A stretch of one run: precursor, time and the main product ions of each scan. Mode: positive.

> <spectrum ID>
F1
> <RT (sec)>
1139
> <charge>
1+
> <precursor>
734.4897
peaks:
	57.077, 53
	57.083, 29
	109.109, 63
	153.061, 72
	153.075, 30
	207.111, 23
	208.111, 100
	223.138, 29
	269.188, 29
	277.152, 28
	279.131, 37
	304.166, 25
	323.196, 28
	336.239, 28
	365.202, 23
	380.181, 22
	392.249, 21
	406.197, 37
	422.229, 29
	488.268, 48
	488.288, 36
	503.372, 23
	525.282, 30
	576.355, 29
	612.362, 59
	612.383, 30
	628.359, 45
	684.460, 53

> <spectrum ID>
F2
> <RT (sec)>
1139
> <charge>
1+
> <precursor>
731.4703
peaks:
	67.062, 100
	80.032, 37
	93.039, 79
	105.077, 34
	111.125, 78
	138.037, 82
	138.049, 46
	211.065, 76
	211.082, 29
	247.137, 37
	310.181, 74
	319.162, 32
	363.192, 32
	377.237, 24
	403.185, 30
	405.271, 37
	407.248, 37
	419.212, 35
	433.260, 29
	445.260, 33
	447.247, 33
	457.267, 42
	519.234, 66
	527.303, 30
	543.297, 31
	567.328, 71
	613.375, 49
	651.383, 32

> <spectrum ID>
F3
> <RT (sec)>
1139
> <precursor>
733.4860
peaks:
	97.078, 51
	97.116, 24
	138.045, 19
	195.118, 18
	207.119, 26
	239.110, 30
	247.161, 17
	253.124, 18
	269.198, 18
	303.180, 29
	311.168, 36
	335.174, 62
	335.244, 53
	389.213, 19
	392.275, 19
	407.266, 19
	423.259, 29
	463.295, 41
	475.297, 26
	486.291, 17
	487.296, 100
	501.312, 19
	529.387, 21
	569.345, 22
	599.352, 32
	631.407, 24
	645.389, 28
	651.461, 23

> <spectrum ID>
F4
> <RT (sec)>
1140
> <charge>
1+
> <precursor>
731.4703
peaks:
	79.028, 100
	94.050, 43
	121.116, 86
	194.103, 73
	194.116, 35
	195.116, 73
	195.125, 46
	222.143, 41
	223.148, 90
	255.158, 63
	279.182, 55
	335.204, 51
	349.193, 81
	352.204, 56
	375.203, 45
	415.238, 65
	459.264, 38
	461.276, 39
	477.319, 42
	525.348, 53
	527.329, 60
	553.338, 75
	553.363, 42
	566.351, 40
	595.396, 88
	599.351, 35
	639.429, 52
	651.415, 89

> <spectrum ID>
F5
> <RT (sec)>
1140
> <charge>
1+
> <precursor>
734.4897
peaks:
	57.045, 59
	57.050, 40
	94.086, 99
	94.094, 47
	181.100, 100
	262.169, 91
	262.181, 51
	263.150, 77
	303.178, 58
	310.198, 96
	310.211, 44
	335.248, 48
	358.282, 52
	376.200, 84
	388.207, 60
	403.236, 42
	423.305, 64
	429.253, 41
	435.301, 46
	475.294, 65
	488.301, 79
	548.364, 63
	558.380, 64
	573.406, 46
	574.375, 53
	575.385, 44
	582.348, 44
	604.347, 40

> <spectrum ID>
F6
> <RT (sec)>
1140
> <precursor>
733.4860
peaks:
	55.061, 31
	67.064, 35
	79.023, 25
	107.056, 34
	139.121, 25
	183.110, 33
	223.140, 100
	246.135, 43
	247.142, 25
	263.134, 39
	263.145, 23
	295.164, 28
	303.172, 30
	322.149, 29
	331.204, 27
	335.155, 31
	365.246, 24
	391.256, 25
	435.250, 21
	445.267, 41
	447.245, 35
	487.275, 65
	487.294, 22
	557.349, 42
	575.364, 48
	575.377, 33
	599.325, 46
	611.367, 23

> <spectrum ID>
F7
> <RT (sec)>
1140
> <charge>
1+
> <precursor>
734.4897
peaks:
	55.064, 65
	55.071, 29
	81.077, 33
	139.046, 100
	209.123, 26
	261.155, 40
	296.162, 48
	303.170, 31
	319.161, 41
	323.162, 40
	337.212, 26
	347.194, 37
	347.208, 27
	349.167, 36
	373.240, 25
	376.192, 28
	392.226, 42
	447.242, 44
	447.277, 34
	487.279, 48
	488.275, 91
	502.291, 67
	502.314, 34
	541.312, 26
	557.351, 30
	600.326, 61
	612.366, 58
	638.412, 32

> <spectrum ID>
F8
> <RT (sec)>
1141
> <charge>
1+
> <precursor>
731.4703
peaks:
	139.047, 47
	161.144, 65
	219.106, 33
	225.083, 63
	259.072, 100
	266.173, 57
	287.171, 50
	305.128, 49
	347.194, 36
	375.185, 34
	433.262, 67
	461.254, 36
	461.290, 41
	485.290, 64
	487.274, 37
	501.288, 89
	501.314, 35
	519.251, 39
	527.301, 34
	541.329, 38
	545.319, 55
	559.300, 36
	567.341, 69
	567.357, 42
	587.354, 48
	595.371, 39
	597.769, 40
	613.377, 38

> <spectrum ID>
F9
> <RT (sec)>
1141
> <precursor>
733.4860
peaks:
	57.042, 18
	79.024, 43
	105.042, 32
	105.050, 17
	138.039, 25
	139.047, 29
	171.123, 19
	263.137, 22
	267.133, 20
	281.146, 34
	290.234, 17
	299.171, 23
	306.154, 18
	317.222, 22
	323.155, 20
	335.160, 25
	347.198, 29
	391.222, 17
	391.259, 27
	405.236, 19
	407.254, 38
	459.286, 17
	463.277, 23
	487.279, 100
	541.328, 21
	575.362, 36
	575.382, 21
	599.332, 16

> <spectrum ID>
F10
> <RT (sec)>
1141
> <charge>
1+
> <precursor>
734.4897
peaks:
	79.027, 37
	95.095, 100
	121.074, 62
	198.059, 52
	211.073, 39
	263.136, 58
	264.144, 45
	331.201, 33
	335.662, 30
	344.206, 41
	384.161, 30
	394.246, 30
	445.256, 74
	447.243, 36
	448.249, 35
	458.274, 59
	460.249, 46
	463.244, 38
	464.278, 57
	486.309, 38
	487.279, 52
	487.297, 36
	488.278, 83
	558.372, 42
	572.339, 30
	600.329, 32
	606.344, 35
	688.411, 38

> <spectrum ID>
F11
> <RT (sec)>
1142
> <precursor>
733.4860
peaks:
	57.042, 53
	57.078, 48
	79.023, 29
	83.019, 28
	95.057, 57
	207.108, 54
	211.068, 58
	247.149, 31
	295.157, 34
	301.151, 51
	307.161, 28
	317.219, 37
	331.199, 56
	379.161, 33
	435.239, 33
	447.237, 35
	457.268, 29
	487.273, 100
	487.291, 66
	501.286, 37
	505.313, 34
	529.323, 27
	557.346, 40
	557.364, 31
	571.326, 41
	575.359, 35
	576.369, 28
	605.341, 29

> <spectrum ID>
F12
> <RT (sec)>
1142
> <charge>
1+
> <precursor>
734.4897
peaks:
	81.040, 28
	94.085, 29
	139.045, 58
	195.108, 59
	219.150, 32
	227.092, 49
	235.147, 26
	282.157, 50
	335.162, 35
	335.228, 34
	371.225, 45
	375.187, 49
	436.240, 32
	447.185, 32
	450.258, 33
	478.293, 37
	487.272, 95
	487.291, 44
	488.276, 100
	488.302, 30
	492.230, 61
	492.252, 30
	502.292, 82
	502.307, 46
	504.289, 27
	576.362, 51
	600.328, 51
	688.404, 35

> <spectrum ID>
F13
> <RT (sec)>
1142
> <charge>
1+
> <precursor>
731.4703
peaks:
	79.062, 75
	211.069, 28
	221.127, 51
	253.080, 22
	268.138, 38
	289.185, 43
	295.162, 57
	369.262, 39
	389.242, 22
	403.214, 36
	403.258, 48
	403.274, 23
	429.228, 43
	459.251, 29
	461.257, 41
	485.295, 25
	486.274, 25
	513.327, 37
	525.331, 47
	527.296, 22
	527.310, 22
	541.318, 32
	567.326, 28
	581.313, 27
	599.321, 29
	611.361, 45
	613.373, 100
	652.387, 29

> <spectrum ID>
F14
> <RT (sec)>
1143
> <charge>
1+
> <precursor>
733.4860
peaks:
	85.077, 21
	113.075, 36
	135.131, 31
	138.041, 32
	183.116, 36
	206.075, 39
	207.118, 48
	209.131, 23
	223.152, 38
	235.151, 20
	251.146, 20
	267.144, 45
	335.243, 54
	373.245, 20
	387.238, 20
	431.265, 20
	433.285, 31
	435.266, 29
	447.267, 36
	487.294, 100
	487.313, 22
	489.311, 31
	501.306, 22
	555.353, 28
	557.372, 41
	574.372, 28
	575.393, 43
	599.349, 89

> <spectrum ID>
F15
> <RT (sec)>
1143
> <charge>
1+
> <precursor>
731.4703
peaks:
	93.043, 71
	190.112, 100
	190.126, 45
	237.059, 44
	287.181, 69
	313.958, 28
	329.194, 56
	351.201, 27
	377.252, 56
	402.233, 66
	431.271, 38
	447.257, 54
	459.266, 73
	485.315, 70
	485.336, 32
	487.297, 47
	489.312, 29
	501.308, 82
	523.342, 42
	525.351, 76
	527.328, 100
	527.352, 39
	553.354, 31
	567.356, 26
	573.375, 64
	587.381, 52
	587.402, 49
	683.406, 63

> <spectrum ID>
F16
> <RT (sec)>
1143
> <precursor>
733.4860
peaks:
	121.111, 20
	133.113, 20
	137.099, 30
	139.047, 20
	159.126, 18
	207.112, 25
	209.127, 29
	241.155, 27
	241.168, 16
	253.116, 19
	261.158, 18
	263.136, 47
	319.233, 18
	335.155, 29
	335.169, 17
	340.191, 18
	343.127, 19
	404.258, 19
	423.245, 30
	431.246, 19
	435.243, 25
	435.258, 18
	487.275, 100
	501.297, 28
	557.358, 26
	559.298, 21
	575.360, 68
	599.327, 21

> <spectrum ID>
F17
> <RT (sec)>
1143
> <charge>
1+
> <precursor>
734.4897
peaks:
	79.025, 36
	125.106, 42
	139.046, 22
	198.062, 31
	207.111, 57
	211.068, 56
	263.139, 100
	294.153, 33
	335.151, 23
	336.233, 22
	353.206, 42
	391.263, 22
	392.264, 25
	423.237, 27
	447.245, 25
	448.254, 20
	464.275, 32
	475.276, 22
	476.277, 20
	487.277, 76
	488.280, 99
	488.310, 31
	516.305, 23
	560.303, 24
	572.333, 31
	576.368, 47
	600.325, 21
	612.411, 21

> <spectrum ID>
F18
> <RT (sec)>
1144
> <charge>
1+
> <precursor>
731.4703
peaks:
	123.055, 40
	130.035, 25
	177.034, 32
	217.131, 32
	247.145, 36
	335.193, 34
	337.209, 37
	340.293, 35
	345.151, 30
	363.190, 94
	377.204, 58
	397.257, 54
	397.277, 25
	431.242, 100
	463.284, 26
	475.245, 30
	487.280, 48
	501.328, 30
	503.306, 47
	527.313, 56
	527.335, 27
	555.338, 30
	555.353, 25
	583.401, 56
	583.425, 28
	611.361, 31
	628.195, 28
	645.402, 28

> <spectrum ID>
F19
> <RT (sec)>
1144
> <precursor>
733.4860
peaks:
	111.090, 16
	145.131, 13
	183.106, 19
	207.108, 32
	211.069, 15
	263.177, 14
	335.151, 22
	335.233, 14
	347.192, 23
	365.206, 16
	373.245, 17
	389.233, 22
	403.250, 18
	407.248, 26
	411.247, 16
	435.244, 21
	447.242, 35
	459.280, 18
	474.272, 13
	487.257, 13
	487.272, 100
	557.346, 14
	573.362, 13
	575.326, 13
	575.359, 38
	576.367, 15
	599.325, 27
	645.365, 23

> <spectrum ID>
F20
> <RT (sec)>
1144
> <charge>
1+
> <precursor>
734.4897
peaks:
	99.090, 43
	154.132, 33
	201.162, 54
	207.110, 66
	247.141, 35
	320.171, 52
	330.184, 100
	334.174, 52
	336.236, 46
	363.182, 37
	375.180, 32
	378.168, 38
	379.206, 66
	389.242, 53
	406.242, 32
	423.241, 40
	448.266, 35
	457.219, 38
	458.277, 34
	461.281, 32
	462.261, 37
	483.261, 39
	488.276, 70
	502.295, 70
	530.320, 32
	576.368, 71
	576.394, 31
	600.316, 63

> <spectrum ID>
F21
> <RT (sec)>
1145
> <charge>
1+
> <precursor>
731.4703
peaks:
	79.023, 78
	93.040, 69
	138.041, 52
	151.016, 53
	247.143, 28
	303.167, 34
	319.161, 36
	333.219, 44
	333.235, 27
	361.173, 53
	403.253, 34
	421.266, 42
	431.247, 45
	459.279, 38
	461.258, 40
	471.283, 91
	471.301, 46
	485.289, 26
	487.273, 35
	487.313, 61
	488.273, 32
	527.307, 100
	527.337, 28
	557.355, 55
	567.334, 48
	569.356, 24
	571.327, 34
	581.347, 42

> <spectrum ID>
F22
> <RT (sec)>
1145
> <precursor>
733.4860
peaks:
	125.107, 20
	139.044, 26
	207.108, 36
	223.141, 19
	239.134, 27
	263.135, 29
	291.167, 19
	315.197, 17
	322.151, 17
	331.196, 48
	331.211, 16
	335.190, 18
	335.228, 38
	393.234, 22
	407.250, 33
	421.228, 28
	423.238, 16
	447.243, 36
	457.256, 24
	463.297, 16
	471.282, 18
	487.272, 100
	493.317, 24
	501.290, 25
	557.349, 32
	575.359, 36
	599.317, 30
	611.359, 16

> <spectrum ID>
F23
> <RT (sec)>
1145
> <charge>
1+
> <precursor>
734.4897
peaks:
	121.110, 32
	139.048, 75
	153.033, 50
	163.086, 42
	207.104, 76
	207.112, 28
	296.166, 100
	311.152, 28
	317.217, 32
	335.230, 49
	336.160, 41
	391.253, 63
	418.199, 52
	433.268, 25
	435.244, 81
	448.248, 61
	487.273, 38
	487.288, 29
	488.269, 42
	488.281, 23
	492.267, 41
	502.654, 22
	526.330, 22
	558.348, 79
	558.363, 41
	571.313, 44
	571.330, 32
	612.364, 26

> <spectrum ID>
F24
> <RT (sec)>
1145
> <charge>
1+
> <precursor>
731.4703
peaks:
	198.061, 21
	233.153, 84
	253.117, 42
	267.091, 100
	267.122, 20
	277.165, 41
	333.177, 55
	333.289, 20
	392.225, 28
	443.249, 38
	448.246, 69
	457.263, 41
	487.270, 100
	487.288, 25
	487.312, 46
	491.263, 31
	501.287, 53
	501.304, 30
	502.549, 18
	527.305, 58
	527.319, 59
	541.324, 21
	567.335, 45
	593.361, 53
	593.377, 30
	597.314, 23
	627.385, 52
	627.407, 27

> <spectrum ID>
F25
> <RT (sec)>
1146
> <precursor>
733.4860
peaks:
	67.066, 19
	137.035, 22
	207.117, 22
	223.153, 18
	253.125, 20
	263.146, 38
	263.182, 34
	294.167, 21
	319.173, 37
	335.171, 34
	373.256, 25
	407.265, 19
	417.214, 19
	418.254, 19
	423.265, 19
	447.261, 31
	463.294, 20
	475.293, 26
	487.294, 100
	487.318, 22
	503.333, 22
	515.328, 38
	515.348, 21
	557.371, 20
	571.354, 21
	575.390, 25
	613.401, 32
	679.458, 19

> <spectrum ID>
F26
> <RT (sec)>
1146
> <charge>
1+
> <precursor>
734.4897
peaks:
	67.066, 37
	79.027, 67
	95.024, 27
	107.062, 78
	229.166, 25
	263.146, 42
	279.177, 30
	282.169, 48
	317.231, 26
	352.279, 32
	375.207, 49
	375.239, 48
	376.243, 27
	391.240, 50
	407.265, 62
	407.276, 53
	424.267, 77
	432.316, 30
	435.266, 61
	447.265, 50
	474.323, 31
	487.298, 55
	488.300, 100
	498.317, 25
	501.322, 49
	542.344, 68
	576.392, 44
	577.824, 24

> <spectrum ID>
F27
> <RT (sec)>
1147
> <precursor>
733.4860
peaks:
	135.050, 48
	138.037, 43
	207.105, 38
	211.069, 37
	211.105, 56
	247.140, 37
	263.137, 32
	317.181, 28
	317.223, 34
	331.196, 33
	349.174, 33
	359.194, 44
	391.259, 74
	393.235, 35
	415.217, 29
	433.266, 28
	447.244, 71
	447.256, 36
	457.268, 34
	459.276, 85
	475.289, 28
	487.277, 40
	501.290, 60
	555.331, 35
	557.355, 100
	573.352, 57
	645.364, 35
	653.415, 32

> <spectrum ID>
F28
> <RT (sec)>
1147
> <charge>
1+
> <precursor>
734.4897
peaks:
	121.072, 33
	139.042, 45
	153.064, 41
	162.112, 36
	195.109, 67
	211.070, 48
	264.145, 34
	304.170, 30
	323.195, 33
	335.155, 33
	336.163, 35
	337.214, 100
	391.253, 51
	435.215, 58
	436.247, 31
	447.248, 40
	464.282, 39
	487.285, 40
	516.312, 36
	528.318, 67
	546.359, 63
	572.334, 57
	575.354, 36
	576.367, 71
	576.388, 32
	600.326, 32
	604.317, 36
	628.354, 49

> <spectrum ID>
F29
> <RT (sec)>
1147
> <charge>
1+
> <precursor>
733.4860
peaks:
	83.022, 15
	153.071, 21
	207.118, 51
	211.075, 32
	223.150, 17
	263.143, 38
	263.155, 23
	289.090, 14
	299.152, 18
	331.214, 34
	335.170, 51
	387.238, 14
	389.223, 15
	405.251, 14
	423.266, 17
	447.261, 100
	449.272, 16
	463.298, 19
	487.295, 47
	487.335, 18
	488.295, 20
	517.377, 14
	519.362, 20
	547.308, 17
	575.390, 40
	576.377, 26
	599.352, 51
	611.386, 18

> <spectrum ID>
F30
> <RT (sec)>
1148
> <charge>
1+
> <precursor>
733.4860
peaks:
	69.079, 38
	139.048, 36
	161.107, 20
	165.135, 18
	195.073, 20
	195.110, 46
	236.151, 18
	253.114, 21
	263.136, 73
	263.150, 25
	295.203, 24
	335.230, 20
	347.226, 23
	358.184, 18
	364.224, 21
	375.186, 31
	447.245, 100
	447.266, 19
	463.275, 24
	475.274, 22
	487.274, 83
	513.326, 20
	529.287, 20
	541.317, 24
	557.354, 41
	575.359, 84
	575.379, 28
	645.366, 22

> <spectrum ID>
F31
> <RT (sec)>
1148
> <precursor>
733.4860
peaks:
	107.099, 21
	111.092, 20
	113.072, 19
	140.063, 22
	153.068, 19
	181.175, 18
	195.117, 17
	229.139, 18
	263.149, 24
	295.170, 19
	317.237, 30
	333.228, 32
	335.171, 18
	335.246, 30
	351.273, 22
	375.198, 18
	387.241, 19
	407.268, 22
	421.286, 21
	435.259, 46
	447.264, 100
	461.282, 23
	475.296, 40
	487.293, 42
	541.339, 19
	571.360, 20
	575.385, 64
	599.353, 46

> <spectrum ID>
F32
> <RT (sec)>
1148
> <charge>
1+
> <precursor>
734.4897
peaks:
	81.082, 79
	165.070, 37
	165.142, 56
	189.130, 27
	207.118, 100
	207.132, 27
	224.153, 33
	293.161, 90
	303.179, 41
	309.192, 27
	323.164, 27
	335.171, 66
	351.205, 34
	351.276, 47
	376.171, 48
	391.266, 29
	407.272, 46
	408.271, 38
	448.263, 95
	461.313, 37
	478.315, 29
	487.294, 45
	542.383, 40
	545.328, 80
	576.388, 98
	579.412, 36
	600.345, 27
	682.470, 47

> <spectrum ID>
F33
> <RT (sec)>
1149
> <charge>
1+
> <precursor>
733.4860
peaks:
	57.078, 23
	109.109, 18
	155.042, 38
	155.053, 23
	205.129, 17
	211.063, 27
	263.131, 24
	267.128, 21
	335.156, 27
	347.190, 18
	363.181, 18
	375.181, 19
	387.223, 37
	407.256, 16
	447.241, 100
	447.256, 29
	460.315, 20
	463.279, 21
	469.272, 23
	475.270, 29
	487.269, 26
	559.290, 18
	573.340, 18
	575.363, 35
	577.380, 17
	581.351, 35
	599.318, 29
	611.393, 24

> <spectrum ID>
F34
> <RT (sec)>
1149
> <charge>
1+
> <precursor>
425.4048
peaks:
	56.064, 23
	57.079, 12
	67.062, 22
	69.077, 65
	71.095, 30
	79.062, 17
	79.070, 7
	81.079, 100
	95.094, 39
	105.079, 12
	107.094, 38
	107.104, 10
	107.114, 7
	109.110, 43
	109.119, 9
	109.128, 8
	121.110, 46
	121.122, 9
	123.126, 22
	133.110, 18
	135.125, 7
	137.142, 33
	145.110, 15
	147.089, 20
	201.173, 40
	229.203, 8
	243.217, 30
	418.245, 9

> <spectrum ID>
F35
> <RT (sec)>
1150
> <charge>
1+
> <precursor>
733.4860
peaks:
	95.062, 31
	117.085, 36
	153.070, 66
	207.119, 64
	211.075, 29
	219.156, 24
	223.150, 52
	239.148, 38
	247.152, 29
	263.143, 75
	335.242, 56
	357.190, 36
	379.230, 32
	391.275, 30
	407.267, 30
	435.264, 45
	445.287, 44
	447.263, 100
	447.281, 34
	475.302, 39
	487.294, 67
	502.392, 24
	503.327, 24
	557.375, 41
	575.385, 28
	611.391, 28
	645.394, 27
	687.441, 31

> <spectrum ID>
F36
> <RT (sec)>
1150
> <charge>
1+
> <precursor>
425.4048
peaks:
	67.066, 31
	69.080, 21
	79.067, 10
	81.082, 49
	81.091, 14
	81.099, 9
	81.107, 4
	83.098, 27
	95.099, 100
	95.117, 16
	95.124, 10
	107.100, 36
	107.120, 3
	109.115, 55
	109.134, 7
	109.144, 4
	119.101, 44
	119.112, 6
	121.116, 26
	123.132, 5
	133.116, 49
	133.139, 7
	135.135, 4
	137.148, 22
	137.163, 5
	149.152, 6
	205.983, 4
	212.175, 6

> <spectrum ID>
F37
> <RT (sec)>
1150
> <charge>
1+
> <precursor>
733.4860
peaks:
	93.083, 22
	207.118, 31
	221.175, 23
	221.184, 15
	223.147, 21
	263.147, 19
	281.158, 17
	331.214, 18
	335.172, 19
	363.205, 17
	389.259, 18
	392.273, 14
	393.249, 14
	405.239, 14
	447.263, 100
	447.282, 15
	461.243, 15
	461.320, 15
	463.296, 36
	487.299, 28
	501.311, 14
	541.342, 26
	571.346, 14
	571.358, 16
	581.341, 16
	599.343, 18
	611.391, 24
	687.436, 17

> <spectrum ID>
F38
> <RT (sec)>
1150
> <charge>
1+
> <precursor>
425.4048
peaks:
	55.065, 94
	55.078, 21
	68.068, 53
	68.083, 12
	69.044, 25
	69.082, 23
	71.098, 25
	81.083, 36
	81.098, 8
	83.098, 34
	83.115, 8
	93.085, 27
	93.091, 14
	95.098, 69
	95.106, 37
	107.098, 31
	109.116, 100
	121.117, 31
	131.102, 38
	131.122, 9
	137.148, 65
	137.172, 7
	143.099, 13
	145.115, 9
	161.147, 9
	173.152, 20
	201.187, 18
	229.215, 27

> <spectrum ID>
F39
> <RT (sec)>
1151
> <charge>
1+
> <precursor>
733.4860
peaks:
	79.028, 19
	163.164, 23
	207.119, 20
	209.131, 27
	279.138, 23
	317.235, 25
	322.163, 19
	331.212, 39
	338.231, 20
	373.253, 25
	387.242, 19
	391.196, 21
	401.217, 40
	421.246, 31
	423.261, 24
	435.262, 25
	447.261, 100
	463.302, 28
	487.296, 28
	501.309, 45
	557.371, 24
	559.294, 22
	575.386, 51
	575.405, 23
	599.349, 20
	611.379, 27
	629.438, 31
	699.470, 20

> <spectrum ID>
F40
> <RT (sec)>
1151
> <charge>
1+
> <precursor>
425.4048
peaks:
	57.081, 58
	69.082, 37
	81.081, 46
	81.088, 11
	91.067, 14
	93.082, 14
	95.100, 100
	95.108, 15
	95.128, 9
	107.100, 61
	107.111, 9
	107.123, 7
	119.099, 50
	119.120, 8
	123.129, 14
	123.137, 8
	135.133, 29
	137.149, 72
	137.169, 9
	149.151, 46
	159.126, 33
	175.166, 24
	175.179, 11
	175.188, 7
	239.197, 17
	253.174, 21
	253.185, 14
	425.404, 18

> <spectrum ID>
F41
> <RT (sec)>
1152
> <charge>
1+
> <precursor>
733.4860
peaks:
	92.034, 58
	97.079, 33
	99.093, 47
	138.047, 39
	139.052, 44
	207.117, 100
	211.076, 44
	263.148, 45
	303.184, 45
	319.175, 32
	335.163, 49
	335.197, 53
	343.216, 44
	349.186, 37
	361.229, 36
	375.201, 48
	393.249, 45
	403.246, 40
	433.287, 42
	446.288, 56
	447.262, 78
	449.273, 40
	461.312, 33
	485.320, 38
	487.295, 82
	541.340, 49
	575.387, 61
	611.393, 53

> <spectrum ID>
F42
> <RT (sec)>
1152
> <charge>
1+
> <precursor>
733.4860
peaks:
	55.063, 32
	69.078, 31
	109.074, 27
	145.075, 29
	152.055, 30
	171.109, 42
	219.145, 48
	223.141, 51
	233.125, 36
	235.141, 33
	263.136, 38
	303.170, 48
	335.159, 27
	417.195, 48
	435.244, 40
	447.246, 100
	463.278, 46
	477.292, 27
	485.295, 32
	487.277, 74
	507.266, 29
	541.322, 32
	557.350, 36
	575.365, 54
	577.377, 28
	599.325, 29
	611.363, 42
	687.415, 42

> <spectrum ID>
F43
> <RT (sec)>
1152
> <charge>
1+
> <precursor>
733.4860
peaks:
	83.098, 44
	93.085, 47
	139.055, 44
	162.045, 56
	167.086, 66
	187.094, 34
	191.126, 49
	225.086, 45
	229.037, 46
	235.153, 34
	263.149, 36
	291.180, 35
	295.180, 36
	319.176, 42
	319.217, 39
	331.213, 100
	333.227, 67
	335.245, 34
	351.208, 38
	403.268, 34
	431.301, 55
	447.262, 74
	461.278, 37
	487.296, 69
	487.323, 39
	571.346, 37
	575.387, 38
	611.390, 73

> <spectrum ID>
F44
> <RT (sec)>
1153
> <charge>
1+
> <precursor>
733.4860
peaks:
	57.040, 36
	93.077, 31
	95.096, 28
	138.036, 33
	139.046, 43
	211.070, 34
	247.139, 56
	268.138, 29
	317.222, 37
	323.157, 47
	324.159, 31
	331.201, 27
	333.214, 56
	365.243, 27
	375.187, 40
	389.204, 36
	391.217, 46
	433.271, 36
	447.246, 100
	459.279, 30
	463.238, 34
	463.280, 27
	477.295, 29
	487.277, 34
	545.350, 41
	557.349, 43
	583.328, 29
	599.327, 42

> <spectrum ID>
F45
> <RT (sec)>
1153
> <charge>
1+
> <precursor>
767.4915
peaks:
	79.024, 91
	123.016, 100
	123.024, 49
	137.107, 35
	173.129, 31
	181.092, 44
	206.138, 36
	221.090, 26
	221.127, 38
	223.137, 37
	249.119, 87
	249.146, 20
	263.140, 32
	267.133, 21
	311.164, 27
	334.255, 35
	335.156, 30
	339.188, 50
	365.167, 39
	403.249, 42
	431.094, 20
	435.241, 55
	435.266, 22
	449.265, 47
	493.063, 21
	530.293, 43
	565.382, 33
	595.348, 25

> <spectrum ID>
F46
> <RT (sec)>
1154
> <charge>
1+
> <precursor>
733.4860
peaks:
	55.025, 51
	91.064, 27
	93.039, 32
	125.106, 36
	139.045, 48
	163.082, 46
	181.093, 38
	183.108, 28
	233.122, 37
	277.150, 36
	294.155, 32
	295.161, 59
	325.167, 35
	333.223, 28
	335.225, 31
	415.214, 25
	419.280, 27
	423.245, 63
	447.245, 78
	447.258, 27
	487.277, 100
	489.289, 57
	517.319, 36
	559.295, 26
	575.362, 76
	581.315, 26
	611.354, 66
	613.384, 27

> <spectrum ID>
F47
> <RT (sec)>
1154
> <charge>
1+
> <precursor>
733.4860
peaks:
	69.082, 40
	131.064, 37
	138.044, 40
	139.053, 82
	151.050, 56
	183.117, 35
	223.151, 32
	253.130, 31
	303.186, 44
	314.204, 32
	333.190, 30
	333.230, 30
	357.191, 31
	403.272, 49
	445.285, 45
	446.287, 29
	447.263, 80
	463.260, 36
	487.295, 100
	487.308, 33
	487.331, 32
	490.351, 30
	501.310, 65
	533.275, 31
	571.354, 31
	575.388, 53
	599.352, 39
	699.474, 31

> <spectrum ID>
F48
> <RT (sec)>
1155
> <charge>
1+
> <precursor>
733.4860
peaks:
	136.065, 65
	151.053, 31
	153.069, 67
	209.133, 35
	223.152, 48
	229.100, 33
	263.145, 39
	267.141, 38
	333.231, 46
	357.231, 44
	387.241, 70
	389.256, 57
	389.271, 39
	407.271, 35
	417.286, 34
	435.255, 32
	447.260, 80
	463.297, 38
	487.297, 91
	501.311, 100
	527.325, 54
	557.377, 63
	559.318, 32
	575.393, 38
	611.385, 34
	611.425, 32
	699.475, 52
	699.499, 33

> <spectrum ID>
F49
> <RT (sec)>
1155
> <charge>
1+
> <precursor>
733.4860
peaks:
	84.064, 23
	95.100, 30
	139.053, 40
	195.116, 28
	217.164, 19
	225.128, 18
	247.152, 40
	263.148, 39
	263.160, 23
	373.189, 21
	391.239, 32
	405.251, 19
	407.264, 17
	411.243, 17
	445.247, 32
	445.283, 23
	447.263, 39
	463.291, 26
	487.297, 100
	487.316, 28
	501.313, 18
	503.320, 17
	559.315, 30
	575.386, 39
	575.404, 26
	611.423, 18
	613.409, 22
	687.434, 16

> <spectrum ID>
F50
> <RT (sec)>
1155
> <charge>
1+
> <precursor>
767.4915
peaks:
	83.097, 33
	83.103, 22
	195.115, 24
	198.068, 20
	207.120, 67
	221.135, 77
	221.148, 19
	241.159, 40
	262.139, 41
	265.123, 24
	319.246, 32
	323.172, 100
	335.170, 26
	350.194, 69
	361.188, 58
	378.266, 27
	406.301, 31
	423.266, 30
	433.285, 19
	449.284, 23
	453.269, 23
	477.278, 25
	491.291, 61
	507.285, 34
	517.381, 20
	561.371, 78
	561.390, 21
	595.375, 21

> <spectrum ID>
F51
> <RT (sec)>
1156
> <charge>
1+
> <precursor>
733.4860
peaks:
	79.024, 65
	138.041, 41
	151.046, 44
	171.126, 34
	207.107, 71
	237.122, 38
	251.172, 30
	259.216, 45
	281.147, 63
	281.159, 37
	331.202, 34
	335.155, 100
	335.175, 35
	363.223, 39
	376.266, 37
	389.234, 33
	403.257, 46
	423.247, 41
	447.246, 86
	447.266, 52
	451.241, 37
	461.224, 37
	475.279, 94
	487.278, 59
	488.276, 32
	501.291, 47
	527.304, 37
	527.316, 42

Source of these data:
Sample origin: Euphorbia pithyusa ssp. cupanii
Instrument: 6520 Quadrupole Time-of-Flight LC/MS
Preparation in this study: Extract of aerial parts and chromatographic fractions analysed by untargeted LC-MS/MS on an Agilent 6520 Q-TOF.
Material: aerial parts
Project: Euphorbia pithyusa ssp. cupanii (plant) extract and fractions
Keywords: Euphorbia | plant
